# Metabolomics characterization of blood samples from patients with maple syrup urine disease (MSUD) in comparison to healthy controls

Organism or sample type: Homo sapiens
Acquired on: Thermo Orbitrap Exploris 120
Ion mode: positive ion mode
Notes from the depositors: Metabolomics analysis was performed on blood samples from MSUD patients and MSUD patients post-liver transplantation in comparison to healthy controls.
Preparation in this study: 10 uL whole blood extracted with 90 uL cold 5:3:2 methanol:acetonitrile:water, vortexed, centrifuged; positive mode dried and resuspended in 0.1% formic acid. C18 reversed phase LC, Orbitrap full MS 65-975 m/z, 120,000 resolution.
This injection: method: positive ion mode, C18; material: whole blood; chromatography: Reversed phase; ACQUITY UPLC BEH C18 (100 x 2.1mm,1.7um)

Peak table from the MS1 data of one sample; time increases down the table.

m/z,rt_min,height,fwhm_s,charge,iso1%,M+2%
88.116,7.34,9.3e5,3,-,-,-
266.876,7.35,2.0e6,16,-,-,-
138.906,7.35,1.1e6,17,-,-,-
534.336,7.35,8.8e5,15,-,-,-
516.681,7.35,8.4e5,9,-,-,-
359.203,7.36,3.2e6,50,-,-,-
281.842,7.36,1.5e6,10,-,-,-
268.193,7.36,1.1e6,12,-,-,-
226.212,7.36,1.0e6,15,-,-,-
252.228,7.36,9.8e5,7,-,-,-
158.964,7.36,9.5e5,15,-,-,-
140.903,7.36,9.3e5,10,-,-,-
189.052,7.36,8.7e5,7,-,-,-
497.234,7.36,7.9e5,7,-,-,-
102.132,7.36,3.2e6,18,-,-,-
641.511,7.36,2.2e6,7,-,-,-
223.884,7.36,1.8e6,17,-,-,-
479.332,7.36,1.2e6,3,-,-,-
449.530,7.36,1.0e6,9,-,-,-
250.903,7.36,1.0e6,21,-,-,-
772.523,7.36,9.8e5,5,-,-,-
409.183,7.36,9.7e5,20,-,-,-
242.225,7.36,9.2e5,12,-,-,-
356.783,7.36,8.9e5,14,-,-,-
249.886,7.36,8.3e5,12,-,-,-
105.043,7.37,4.3e6,31,-,-,-
746.508,7.37,1.9e6,4,-,-,-
324.835,7.37,1.7e6,13,-,-,-
415.730,7.37,1.2e6,9,-,-,-
160.086,7.37,1.0e6,18,-,-,-
464.341,7.37,9.0e5,7,-,-,-
295.187,7.37,8.7e5,10,-,-,-
121.974,7.37,8.6e5,8,-,-,-
663.452,7.38,9.2e6,4,1,51,10
90.977,7.38,7.5e6,7,-,-,-
275.119,7.38,6.0e6,55,-,-,-
701.408,7.38,2.8e6,3,1,39,-
724.526,7.38,2.7e6,4,1,38,-
373.745,7.38,1.7e6,13,-,-,-
283.839,7.38,1.5e6,13,-,-,-
